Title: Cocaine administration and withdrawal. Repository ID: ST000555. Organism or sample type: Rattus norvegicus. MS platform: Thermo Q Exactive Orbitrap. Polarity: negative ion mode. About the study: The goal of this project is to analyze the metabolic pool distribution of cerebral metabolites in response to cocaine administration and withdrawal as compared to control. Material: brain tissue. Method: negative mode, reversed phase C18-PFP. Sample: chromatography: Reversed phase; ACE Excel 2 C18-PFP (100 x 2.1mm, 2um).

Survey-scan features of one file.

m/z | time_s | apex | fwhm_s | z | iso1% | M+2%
380.1 | 32 | 9.2e3 | 3 | 1 | 24 | -
404.2 | 33 | 5.8e3 | 2 | - | - | -
205.0 | 33 | 2.7e4 | 2 | 1 | 10 | -
304.1 | 33 | 2.4e4 | 2 | 1 | 19 | 7
233.0 | 33 | 1.7e4 | 2 | 1 | 15 | 21
191.0 | 33 | 1.1e4 | 2 | 1 | 14 | -
298.1 | 33 | 9.1e3 | 2 | - | - | -
579.0 | 34 | 2.0e4 | 2 | 1 | 20 | -
163.1 | 34 | 7.1e3 | 3 | - | - | -
133.0 | 35 | 2.1e4 | 4 | - | - | -
461.0 | 35 | 1.7e4 | 2 | - | - | -
552.7 | 35 | 1.5e4 | 2 | - | - | -
601.0 | 35 | 1.1e4 | 2 | - | - | -
186.9 | 35 | 5.6e3 | 1 | - | - | -
528.7 | 35 | 3.3e4 | 2 | - | - | -
560.0 | 35 | 2.4e4 | 2 | - | - | -
115.0 | 35 | 2.3e4 | 4 | - | - | -
319.1 | 35 | 2.1e4 | 3 | - | - | -
372.0 | 35 | 1.0e4 | 4 | - | - | -
416.9 | 35 | 1.0e4 | 2 | - | - | -
494.9 | 35 | 7.6e3 | 3 | - | - | -
454.0 | 36 | 2.5e4 | 7 | - | - | -
85.1 | 36 | 2.5e4 | 3 | - | - | -
229.1 | 36 | 2.2e4 | 3 | - | - | -
327.0 | 36 | 2.0e4 | 2 | - | - | -
569.7 | 36 | 1.9e4 | 2 | - | - | -
440.2 | 36 | 9.0e3 | 2 | - | - | -
424.8 | 36 | 8.9e3 | 2 | - | - | -
586.4 | 36 | 8.7e3 | 2 | - | - | -
175.0 | 36 | 3.2e4 | 2 | - | - | -
714.8 | 36 | 2.8e4 | 2 | - | - | -
243.2 | 36 | 2.0e4 | 3 | - | - | -
250.1 | 36 | 7.2e3 | 1 | - | - | -
378.0 | 36 | 3.3e4 | 2 | - | - | -
898.9 | 36 | 3.3e4 | 1 | - | - | -
715.7 | 36 | 3.0e4 | 3 | - | - | -
855.8 | 36 | 2.9e4 | 2 | 1 | 53 | -
355.9 | 36 | 2.7e4 | 2 | - | - | -
617.7 | 36 | 2.5e4 | 2 | - | - | -
592.9 | 36 | 2.4e4 | 2 | 1 | 43 | -
983.7 | 36 | 2.3e4 | 5 | - | - | -
940.8 | 36 | 2.2e4 | 1 | - | - | -
897.8 | 36 | 1.9e4 | 2 | - | - | -
813.8 | 36 | 1.8e4 | 2 | - | - | -
432.0 | 36 | 1.4e4 | 4 | - | - | -
840.9 | 36 | 1.4e4 | 2 | - | - | -
636.5 | 36 | 1.4e4 | 2 | - | - | -
887.8 | 36 | 1.3e4 | 2 | - | - | -
971.7 | 36 | 8.9e3 | 2 | - | - | -
999.0 | 36 | 8.3e3 | 1 | - | - | -
815.9 | 36 | 6.9e3 | 2 | - | - | -
291.1 | 36 | 6.4e3 | 2 | - | - | -
378.9 | 37 | 3.2e4 | 2 | - | - | -
257.3 | 37 | 3.0e4 | 2 | - | - | -
885.9 | 37 | 2.8e4 | 1 | - | - | -
744.9 | 37 | 2.7e4 | 2 | - | - | -
750.8 | 37 | 2.7e4 | 3 | - | - | -
609.9 | 37 | 2.6e4 | 5 | - | - | -
702.0 | 37 | 2.4e4 | 4 | - | - | -
456.0 | 37 | 2.3e4 | 5 | - | - | -
430.0 | 37 | 2.3e4 | 2 | - | - | -
610.9 | 37 | 1.7e4 | 4 | - | - | -
613.7 | 37 | 1.5e4 | 2 | - | - | -
446.9 | 37 | 9.0e3 | 3 | - | - | -
724.0 | 37 | 8.4e3 | 3 | - | - | -
190.1 | 37 | 7.9e3 | 2 | - | - | -
616.2 | 37 | 6.5e3 | 2 | - | - | -
137.1 | 37 | 5.9e3 | 2 | - | - | -
915.9 | 37 | 5.6e3 | 2 | - | - | -
220.1 | 37 | 3.7e4 | 2 | - | - | -
154.1 | 37 | 3.0e4 | 2 | - | - | -
302.1 | 37 | 3.0e4 | 4 | - | - | -
359.0 | 37 | 3.0e4 | 1 | - | - | -
483.9 | 37 | 3.0e4 | 2 | - | - | -
565.1 | 37 | 2.6e4 | 2 | - | - | -
618.8 | 37 | 2.5e4 | 5 | - | - | -
797.7 | 37 | 1.4e4 | 2 | - | - | -
538.7 | 37 | 1.2e4 | 4 | - | - | -
233.1 | 37 | 1.0e4 | 1 | - | - | -
191.1 | 37 | 9.6e3 | 2 | - | - | -
788.9 | 37 | 9.4e3 | 2 | - | - | -
792.9 | 37 | 9.1e3 | 3 | - | - | -
111.0 | 37 | 7.5e3 | 3 | - | - | -
447.9 | 38 | 2.2e4 | 1 | - | - | -
202.1 | 38 | 1.1e4 | 2 | - | - | -
204.1 | 38 | 2.8e4 | 2 | - | - | -
290.1 | 38 | 2.2e4 | 6 | - | - | -
355.0 | 38 | 1.8e4 | 2 | - | - | -
224.1 | 38 | 3.7e4 | 4 | - | - | -
529.9 | 38 | 3.4e4 | 2 | - | - | -
377.1 | 38 | 3.4e4 | 3 | - | - | -
271.1 | 38 | 3.2e4 | 2 | - | - | -
473.9 | 38 | 3.1e4 | 5 | 1 | 49 | -
968.9 | 38 | 3.1e4 | 4 | - | - | -
230.1 | 38 | 2.6e4 | 1 | - | - | -
302.9 | 38 | 2.5e4 | 2 | - | - | -
643.9 | 38 | 2.5e4 | 2 | - | - | -
510.8 | 38 | 2.5e4 | 3 | - | - | -
198.1 | 38 | 2.4e4 | 2 | - | - | -
747.7 | 38 | 2.3e4 | 4 | - | - | -
